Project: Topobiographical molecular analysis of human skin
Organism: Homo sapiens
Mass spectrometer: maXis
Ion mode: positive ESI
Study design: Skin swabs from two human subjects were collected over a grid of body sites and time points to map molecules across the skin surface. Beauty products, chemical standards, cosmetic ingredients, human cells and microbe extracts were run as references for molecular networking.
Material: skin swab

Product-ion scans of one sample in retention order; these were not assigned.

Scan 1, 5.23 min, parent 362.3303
dominant (above 50% of base peak) | 163.074, 164.081
intermediate (10-50%) | 105.031, 115.057, 122.028, 128.116, 155.111, 223.089, 233.078, 250.105, 257.150, 261.119, 303.192, 324.251, 344.316, 360.344, 360.760, 362.326

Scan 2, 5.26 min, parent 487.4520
dominant (above 50% of base peak) | 244.226
intermediate (10-50%) | 245.227, 266.208
minor (below 10%) | 107.053, 123.078, 132.153, 145.096, 227.199, 243.099, 244.102, 246.229, 247.093, 295.189, 316.122, 350.107, 373.206, 394.669, 469.297

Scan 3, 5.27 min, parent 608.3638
dominant (above 50% of base peak) | 365.134
intermediate (10-50%) | 366.136
minor (below 10%) | 97.063, 125.096, 135.113, 161.100, 181.993, 221.150, 267.096, 279.087, 367.135, 368.157, 470.259, 504.305, 505.341, 571.351, 605.362, 605.409

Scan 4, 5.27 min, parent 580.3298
dominant (above 50% of base peak) | 337.103
intermediate (10-50%) | 335.214, 338.104, 578.332
minor (below 10%) | 120.090, 145.072, 184.083, 244.225, 336.228, 337.228, 338.041, 338.197, 354.140, 391.216, 541.367, 576.360, 577.298, 577.345

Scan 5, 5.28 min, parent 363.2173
dominant (above 50% of base peak) | 105.031, 109.063, 117.094, 119.086, 135.076, 151.097, 163.072, 164.084, 169.000, 177.065, 191.147, 192.066, 198.094, 216.010, 262.895, 345.257, 361.047, 361.230

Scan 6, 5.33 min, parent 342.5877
dominant (above 50% of base peak) | 105.032, 149.058, 163.074
intermediate (10-50%) | 102.092, 120.101, 150.064, 164.073, 194.971, 195.009, 227.124, 265.008, 266.284, 267.015, 283.022, 298.304, 325.202, 340.109, 341.087

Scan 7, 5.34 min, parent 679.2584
dominant (above 50% of base peak) | 337.103, 365.134
intermediate (10-50%) | 149.058, 215.021, 243.094, 243.159, 269.142, 291.156, 338.106, 363.164, 366.140, 367.132, 389.292, 464.281, 641.454, 661.382
minor (below 10%) | 165.089, 267.067

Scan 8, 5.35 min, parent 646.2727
dominant (above 50% of base peak) | 149.059, 337.104
intermediate (10-50%) | 315.122
minor (below 10%) | 105.032, 150.062, 316.125, 317.129, 332.149, 333.153

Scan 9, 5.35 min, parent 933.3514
dominant (above 50% of base peak) | 619.224
intermediate (10-50%) | 149.057, 197.009, 249.045, 267.052, 327.052, 345.066, 371.078, 389.089, 451.039, 469.045, 620.225, 621.227, 637.242, 638.252, 933.342
minor (below 10%) | 187.009, 470.049

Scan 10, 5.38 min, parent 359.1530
dominant (above 50% of base peak) | 149.058
intermediate (10-50%) | 105.032, 150.064, 163.072
minor (below 10%) | 93.066, 106.033, 109.101, 125.094, 147.120, 151.064, 160.052, 160.113, 165.088, 197.119, 201.148, 245.146, 307.231, 357.249

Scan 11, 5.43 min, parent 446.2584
dominant (above 50% of base peak) | 191.104, 237.147
intermediate (10-50%) | 107.050, 116.995, 135.081, 145.012, 170.028, 211.927, 271.173, 380.116, 400.131
minor (below 10%) | 131.970, 190.082, 201.159, 215.099, 281.257, 369.161, 398.144

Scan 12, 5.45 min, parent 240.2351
dominant (above 50% of base peak) | 105.036, 149.099, 163.074
intermediate (10-50%) | 100.077, 119.084, 121.106, 133.085, 147.079, 195.125, 217.207, 218.119, 222.187

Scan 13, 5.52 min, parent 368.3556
dominant (above 50% of base peak) | 368.351
intermediate (10-50%) | 366.141, 366.263
minor (below 10%) | 99.044, 102.089, 151.114, 156.105, 161.083, 174.120, 177.160, 180.964, 240.120, 247.121, 249.150, 252.156, 268.258, 349.353, 362.673

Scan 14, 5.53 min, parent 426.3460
dominant (above 50% of base peak) | 320.293, 321.297
intermediate (10-50%) | 323.117, 323.306, 424.362
minor (below 10%) | 91.053, 95.083, 105.071, 107.083, 145.087, 149.060, 213.051, 322.304, 341.128, 342.131, 347.252, 400.154, 409.308

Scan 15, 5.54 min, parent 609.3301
dominant (above 50% of base peak) | 609.323
intermediate (10-50%) | 607.335, 607.396
minor (below 10%) | 149.099, 183.116, 198.145, 247.159, 276.159, 279.160, 307.099, 311.129, 365.138, 422.229, 426.308, 520.833, 559.350, 571.318, 595.376

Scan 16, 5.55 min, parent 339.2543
dominant (above 50% of base peak) | 337.103
intermediate (10-50%) | 161.127, 339.253
minor (below 10%) | 105.033, 115.059, 141.955, 159.113, 163.105, 215.178, 240.231, 253.111, 279.197, 279.220, 294.159, 302.265, 314.110, 329.213, 337.212

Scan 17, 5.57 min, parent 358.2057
dominant (above 50% of base peak) | 191.106
intermediate (10-50%) | 105.033, 135.078, 161.095, 163.074, 358.200
minor (below 10%) | 107.046, 136.088, 147.050, 189.137, 192.110, 199.065, 225.139, 281.155, 312.166, 321.238, 355.278, 356.346

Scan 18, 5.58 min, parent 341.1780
dominant (above 50% of base peak) | 191.106
intermediate (10-50%) | 103.053, 105.033, 107.048, 117.068, 119.048, 133.064, 135.078, 145.066, 158.078, 163.074, 173.092, 192.107, 323.166, 325.144, 326.142, 339.256, 341.174

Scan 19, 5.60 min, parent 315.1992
dominant (above 50% of base peak) | 149.058
intermediate (10-50%) | 105.032, 105.070, 187.110, 297.291, 313.221
minor (below 10%) | 89.940, 101.060, 108.086, 142.133, 150.060, 161.090, 168.117, 173.132, 193.076, 211.122, 268.134, 279.230

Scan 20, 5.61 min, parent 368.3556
dominant (above 50% of base peak) | 368.351
intermediate (10-50%) | 351.248, 366.134
minor (below 10%) | 105.071, 109.099, 121.040, 162.132, 166.087, 169.194, 172.902, 175.115, 179.140, 208.107, 215.187, 227.128, 268.265, 277.209, 342.240

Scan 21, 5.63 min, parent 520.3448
dominant (above 50% of base peak) | 520.341
intermediate (10-50%) | 123.045, 184.073, 517.384
minor (below 10%) | 104.105, 105.107, 136.039, 154.036, 160.805, 163.072, 183.170, 191.083, 223.151, 239.151, 269.186, 373.202, 414.292, 518.364

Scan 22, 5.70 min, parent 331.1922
dominant (above 50% of base peak) | 149.060
intermediate (10-50%) | 150.063
minor (below 10%) | 93.070, 105.034, 106.035, 107.090, 109.099, 119.084, 151.072, 159.098, 201.164, 211.204, 237.163, 241.191, 252.997, 257.242, 294.203, 298.333

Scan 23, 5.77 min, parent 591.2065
dominant (above 50% of base peak) | 307.093
intermediate (10-50%) | 227.200, 267.151, 276.124, 587.917
minor (below 10%) | 107.081, 125.095, 243.158, 255.123, 255.160, 262.802, 265.148, 267.203, 276.162, 308.097, 364.652, 427.232, 589.381

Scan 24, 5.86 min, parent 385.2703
dominant (above 50% of base peak) | 385.266
intermediate (10-50%) | 182.114
minor (below 10%) | 95.083, 95.099, 121.097, 123.111, 127.112, 133.082, 144.087, 162.076, 271.072, 322.303, 322.684, 323.335, 365.716, 374.171, 383.329, 383.357

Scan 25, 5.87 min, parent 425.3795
dominant (above 50% of base peak) | 322.309
intermediate (10-50%) | 323.312
minor (below 10%) | 97.099, 112.074, 155.096, 171.116, 195.131, 221.133, 227.071, 227.206, 239.140, 275.245, 303.185, 324.310, 365.145, 382.185, 420.319, 423.314

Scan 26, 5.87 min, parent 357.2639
dominant (above 50% of base peak) | 163.074
intermediate (10-50%) | 105.033, 357.260
minor (below 10%) | 164.080, 313.103, 314.184, 343.141, 355.279

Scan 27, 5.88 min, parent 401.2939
dominant (above 50% of base peak) | 296.291
intermediate (10-50%) | 109.097, 179.111, 186.144, 199.117, 199.145, 227.119, 242.115, 272.058, 283.260, 302.030, 305.274, 337.201, 347.260, 384.342, 399.233, 399.296

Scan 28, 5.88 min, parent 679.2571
dominant (above 50% of base peak) | 337.104, 365.135
intermediate (10-50%) | 338.109, 366.137, 677.323
minor (below 10%) | 105.073, 117.077, 130.083, 183.137, 187.030, 214.799, 271.737, 317.185, 318.136, 336.191, 339.104, 367.136, 677.453

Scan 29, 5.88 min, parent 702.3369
dominant (above 50% of base peak) | 365.135
intermediate (10-50%) | 105.033, 163.075, 343.153
minor (below 10%) | 105.069, 106.035, 164.077, 199.148, 229.202, 253.208, 344.154, 357.146, 360.180, 366.142, 436.715, 687.483, 688.484

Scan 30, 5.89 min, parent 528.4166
dominant (above 50% of base peak) | 511.381, 528.411
intermediate (10-50%) | 133.084, 177.112, 221.132, 229.218, 273.247, 371.223, 507.368, 512.386, 513.381
minor (below 10%) | 117.092, 274.247, 309.184, 317.263, 372.230, 423.334, 439.366

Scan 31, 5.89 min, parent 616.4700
dominant (above 50% of base peak) | 616.461
intermediate (10-50%) | 117.069, 273.245, 599.432, 600.439, 610.943
minor (below 10%) | 177.111, 210.122, 221.142, 229.215, 338.169, 425.815, 425.848, 463.265, 521.319, 526.310, 613.322, 614.349

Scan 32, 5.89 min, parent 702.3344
dominant (above 50% of base peak) | 163.074, 365.134
intermediate (10-50%) | 105.033, 343.155
minor (below 10%) | 137.062, 157.091, 164.074, 265.157, 273.236, 344.153, 345.155, 357.149, 357.268, 360.180, 366.147, 699.444, 700.430, 700.476

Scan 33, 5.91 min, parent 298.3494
dominant (above 50% of base peak) | 298.345
intermediate (10-50%) | 257.242, 275.263
minor (below 10%) | 83.907, 110.104, 119.086, 135.120, 149.126, 150.132, 153.080, 181.165, 209.135, 221.220, 226.951, 240.235, 258.252, 263.163, 281.207

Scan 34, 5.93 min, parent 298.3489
dominant (above 50% of base peak) | 129.090, 140.122, 239.232, 257.246, 258.245
intermediate (10-50%) | 103.024, 119.084, 137.135, 147.115, 150.137, 151.150, 154.095, 187.168, 211.169, 228.101, 237.215, 246.187, 275.265

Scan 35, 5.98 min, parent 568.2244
dominant (above 50% of base peak) | 149.059, 193.085, 341.101
intermediate (10-50%) | 105.032, 149.097, 150.062, 151.063, 227.127, 248.132, 342.103, 383.244, 413.257, 535.324, 565.302, 565.364, 566.322, 566.364
minor (below 10%) | 199.095

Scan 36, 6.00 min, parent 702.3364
dominant (above 50% of base peak) | 365.134
intermediate (10-50%) | 105.033, 163.074, 343.153
minor (below 10%) | 106.037, 164.078, 344.157, 360.179, 361.180, 361.231

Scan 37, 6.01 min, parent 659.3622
dominant (above 50% of base peak) | 365.132
intermediate (10-50%) | 157.098, 163.074, 171.074, 265.153, 317.213, 366.136, 453.331, 467.335
minor (below 10%) | 131.051, 241.160, 251.125, 272.149, 319.203, 434.056, 437.222, 534.832, 539.135

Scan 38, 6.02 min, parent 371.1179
dominant (above 50% of base peak) | 105.032, 163.073
intermediate (10-50%) | 164.078, 262.995, 283.261, 295.054, 309.096, 310.311, 368.308, 369.115, 369.156, 369.283
minor (below 10%) | 102.056, 133.101, 163.018, 237.001, 315.057, 338.019

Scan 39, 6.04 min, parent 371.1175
dominant (above 50% of base peak) | 105.033, 163.074, 371.112
intermediate (10-50%) | 106.035, 164.077, 283.264, 310.095, 311.313, 368.141, 369.218
minor (below 10%) | 120.097, 124.122, 131.090, 243.183, 253.011, 350.658, 355.215, 359.041

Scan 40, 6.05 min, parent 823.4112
dominant (above 50% of base peak) | 481.256
intermediate (10-50%) | 365.136, 477.273, 482.258, 483.261
minor (below 10%) | 113.061, 177.115, 205.109, 227.122, 245.131, 278.002, 287.197, 310.193, 366.143, 495.291, 500.280, 645.231, 660.389

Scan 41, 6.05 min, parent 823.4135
dominant (above 50% of base peak) | 481.255
intermediate (10-50%) | 365.135, 482.258
minor (below 10%) | 107.083, 133.086, 201.026, 213.118, 259.823, 366.141, 367.146, 371.894, 477.156, 481.107, 483.259, 529.320, 582.241, 615.804, 820.495

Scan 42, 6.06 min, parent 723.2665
dominant (above 50% of base peak) | 381.108
intermediate (10-50%) | 382.115, 383.111
minor (below 10%) | 183.113, 184.076, 275.202, 293.181, 302.192, 338.089, 366.120, 379.155, 415.238, 426.156, 427.098, 552.747, 576.284, 703.449, 721.471

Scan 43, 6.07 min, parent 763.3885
dominant (above 50% of base peak) | 421.231
intermediate (10-50%) | 365.133, 422.235
minor (below 10%) | 141.087, 146.981, 221.053, 321.142, 366.138, 421.297, 423.241, 435.084, 437.086

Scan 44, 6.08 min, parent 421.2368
dominant (above 50% of base peak) | 421.232
intermediate (10-50%) | 321.138
minor (below 10%) | 93.068, 105.034, 133.101, 162.134, 163.148, 164.079, 189.164, 190.071, 206.064, 243.124, 244.170, 322.052, 322.146, 348.989, 389.084, 396.872

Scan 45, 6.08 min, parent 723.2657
dominant (above 50% of base peak) | 381.109
intermediate (10-50%) | 382.112, 383.108
minor (below 10%) | 191.100, 206.801, 215.131, 244.155, 276.037, 292.208, 365.136, 383.200, 384.117, 395.214, 463.267, 466.300, 512.576, 553.761, 576.317

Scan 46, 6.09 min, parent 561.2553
dominant (above 50% of base peak) | 362.129, 390.174, 390.677
intermediate (10-50%) | 163.073, 227.129, 227.203, 337.106, 381.091, 393.175, 399.111, 528.310, 544.379, 559.351, 561.255
minor (below 10%) | 355.119, 365.138, 392.662, 543.378

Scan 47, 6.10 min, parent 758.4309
dominant (above 50% of base peak) | 421.231
intermediate (10-50%) | 365.133, 399.250
minor (below 10%) | 105.032, 146.982, 163.073, 221.054, 321.145, 366.138, 374.201, 400.248, 401.266, 417.080, 421.181, 435.091, 675.799, 741.435, 756.481

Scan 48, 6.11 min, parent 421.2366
dominant (above 50% of base peak) | 421.233
minor (below 10%) | 105.069, 108.090, 116.115, 134.093, 139.082, 159.116, 166.084, 175.136, 193.062, 199.163, 239.145, 259.256, 265.199, 313.184, 341.262, 370.071, 385.239

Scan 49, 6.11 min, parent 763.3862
dominant (above 50% of base peak) | 421.230
intermediate (10-50%) | 365.134, 422.236
minor (below 10%) | 133.085, 146.981, 183.108, 221.055, 283.259, 321.144, 322.148, 357.005, 366.132, 377.199, 423.245, 575.306, 617.334, 667.399, 745.455

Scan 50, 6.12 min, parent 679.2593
dominant (above 50% of base peak) | 365.135
intermediate (10-50%) | 337.102, 366.136
minor (below 10%) | 95.087, 161.118, 221.142, 243.097, 261.172, 309.193, 311.178, 327.191, 404.281, 435.262, 530.790, 601.394, 645.441, 655.641, 676.358

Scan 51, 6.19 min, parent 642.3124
dominant (above 50% of base peak) | 313.142, 335.125
intermediate (10-50%) | 91.054, 149.024, 150.023, 177.113, 205.084, 255.227, 283.263, 314.141
minor (below 10%) | 206.088, 239.069, 272.753, 315.152, 538.430, 607.403, 631.418, 634.460

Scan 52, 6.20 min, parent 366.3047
dominant (above 50% of base peak) | 366.302
intermediate (10-50%) | 112.072, 127.112, 147.120, 152.100, 185.031, 197.191, 276.202, 280.917, 318.282, 327.189, 330.213, 336.289, 342.880, 345.219, 355.166, 363.237
minor (below 10%) | 243.100

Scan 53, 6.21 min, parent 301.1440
dominant (above 50% of base peak) | 113.059, 153.124, 173.999, 239.228, 246.066, 253.953, 258.250, 265.205, 281.221
intermediate (10-50%) | 146.070, 207.010, 219.204, 240.232, 241.191, 242.233, 245.069

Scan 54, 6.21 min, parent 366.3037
dominant (above 50% of base peak) | 366.299
intermediate (10-50%) | 109.103, 129.072, 139.112, 149.140, 155.104, 159.111, 169.194, 177.118, 195.127, 204.187, 207.098, 228.187, 245.106, 250.112, 280.265, 336.289, 345.211

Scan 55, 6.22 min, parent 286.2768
dominant (above 50% of base peak) | 284.331
intermediate (10-50%) | 265.245, 286.276
minor (below 10%) | 95.081, 111.079, 117.087, 125.134, 136.122, 151.079, 180.080, 189.014, 201.184, 206.061, 236.202, 242.282, 248.232, 268.251, 269.246

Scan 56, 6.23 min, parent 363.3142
dominant (above 50% of base peak) | 163.075, 164.078, 195.120
intermediate (10-50%) | 105.031, 105.073, 151.094, 159.116, 163.143, 177.105, 192.140, 197.136, 207.050, 227.206, 232.080, 243.093, 244.108, 257.252, 349.178

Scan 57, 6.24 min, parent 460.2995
dominant (above 50% of base peak) | 363.310
intermediate (10-50%) | 195.123, 364.311
minor (below 10%) | 93.066, 98.874, 135.044, 159.113, 211.115, 212.159, 257.242, 317.186, 321.685, 333.197, 337.212, 365.310, 369.163, 380.336, 427.292

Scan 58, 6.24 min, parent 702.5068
dominant (above 50% of base peak) | 227.200
intermediate (10-50%) | 99.042, 127.112, 228.205, 255.230, 267.206, 385.426, 441.355, 685.470, 686.466
minor (below 10%) | 93.074, 133.086, 177.109, 222.143, 311.217, 326.822, 360.295, 613.344

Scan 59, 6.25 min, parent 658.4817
dominant (above 50% of base peak) | 227.199, 658.474
intermediate (10-50%) | 157.122, 228.204, 265.165, 383.202, 641.445, 642.440, 656.497
minor (below 10%) | 177.110, 229.206, 255.229, 277.095, 349.175, 514.825, 640.478, 656.336, 656.440

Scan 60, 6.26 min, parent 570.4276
dominant (above 50% of base peak) | 227.199
intermediate (10-50%) | 149.024, 228.205, 279.155, 535.327, 553.394, 554.396
minor (below 10%) | 133.086, 229.205, 255.231, 301.144, 309.189, 315.259, 353.221, 359.275, 375.260, 419.224, 424.287

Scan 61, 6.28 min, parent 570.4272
dominant (above 50% of base peak) | 227.198, 570.420
intermediate (10-50%) | 227.119, 228.199, 255.229, 553.391, 562.361
minor (below 10%) | 175.094, 177.112, 178.115, 211.205, 269.139, 271.176, 359.277, 535.328, 551.402, 553.349, 554.398

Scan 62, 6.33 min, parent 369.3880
dominant (above 50% of base peak) | 324.326, 355.104
intermediate (10-50%) | 106.086, 121.066, 125.096, 145.051, 195.028, 213.162, 223.133, 227.120, 245.094, 268.263, 326.325, 339.175, 349.271, 360.243, 367.139, 367.259

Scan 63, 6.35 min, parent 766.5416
dominant (above 50% of base peak) | 283.261
intermediate (10-50%) | 117.070, 131.073, 133.086, 155.098, 177.112, 197.116, 243.149, 261.128, 283.178, 284.258, 559.352, 647.404, 722.373, 749.501, 750.512, 763.425, 764.473

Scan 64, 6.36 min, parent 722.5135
dominant (above 50% of base peak) | 133.084, 227.136, 234.074, 283.260, 284.268, 366.142, 705.490, 706.476
intermediate (10-50%) | 255.229, 269.244, 297.174, 327.205, 365.135, 375.203, 379.148, 437.244, 703.446, 720.739

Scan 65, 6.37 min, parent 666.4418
dominant (above 50% of base peak) | 184.073, 666.434
intermediate (10-50%) | 124.999
minor (below 10%) | 126.009, 195.122, 221.131, 257.129, 283.176, 283.261, 289.218, 311.283, 365.138, 370.231, 416.257, 498.806, 663.451, 664.338, 664.408

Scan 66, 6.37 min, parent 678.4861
dominant (above 50% of base peak) | 337.104, 365.131, 661.451
intermediate (10-50%) | 119.082, 121.064, 131.069, 133.089, 177.111, 213.885, 256.241, 281.248, 283.267, 317.199, 353.224, 366.139, 463.248, 662.460, 675.425

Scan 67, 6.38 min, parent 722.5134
dominant (above 50% of base peak) | 722.504
intermediate (10-50%) | 111.082, 131.069, 133.085, 175.096, 184.073, 283.263, 379.144, 393.215, 641.342, 705.480, 706.478, 719.494
minor (below 10%) | 177.131, 199.128, 239.151, 481.258, 513.331

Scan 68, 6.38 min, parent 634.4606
dominant (above 50% of base peak) | 634.453
intermediate (10-50%) | 283.267, 291.227, 339.154, 617.424, 618.435
minor (below 10%) | 133.085, 149.096, 161.060, 175.096, 177.110, 247.205, 281.244, 307.227, 337.100, 491.280, 569.317, 619.429

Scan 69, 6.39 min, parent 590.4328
dominant (above 50% of base peak) | 590.426
intermediate (10-50%) | 133.086, 177.113, 573.398, 574.398
minor (below 10%) | 112.084, 119.087, 121.058, 221.139, 247.204, 281.245, 291.228, 292.232, 335.253, 338.776, 403.236, 447.258, 481.248

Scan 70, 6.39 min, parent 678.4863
dominant (above 50% of base peak) | 678.476
intermediate (10-50%) | 118.077, 121.063, 133.086, 177.116, 220.120, 243.131, 271.848, 283.262, 284.266, 343.226, 365.133, 371.227, 393.202, 661.455, 662.455
minor (below 10%) | 241.151, 388.257

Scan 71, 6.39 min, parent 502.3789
dominant (above 50% of base peak) | 407.337, 485.346
intermediate (10-50%) | 165.097, 171.116, 177.109, 209.115, 221.137, 239.146, 335.253, 359.202, 408.337, 424.364, 425.365, 486.351, 488.298, 502.373
minor (below 10%) | 119.086, 394.195

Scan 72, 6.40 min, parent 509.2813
dominant (above 50% of base peak) | 429.317, 507.326
intermediate (10-50%) | 408.345, 421.221, 430.322, 506.314
minor (below 10%) | 149.127, 166.089, 173.129, 217.119, 241.138, 265.260, 297.229, 396.199, 429.240, 431.325, 493.352, 505.225

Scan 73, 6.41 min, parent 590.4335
dominant (above 50% of base peak) | 573.401, 590.426
intermediate (10-50%) | 121.063, 177.110, 291.234, 574.404
minor (below 10%) | 133.084, 134.091, 163.074, 166.093, 211.130, 221.135, 281.251, 292.234, 353.217, 423.305, 575.408, 588.374

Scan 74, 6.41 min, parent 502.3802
dominant (above 50% of base peak) | 407.335, 485.345
intermediate (10-50%) | 133.085, 291.229, 359.206, 361.220, 408.336, 424.362, 486.351
minor (below 10%) | 135.080, 177.106, 243.140, 271.148, 301.264, 315.173, 409.337, 441.316, 487.357
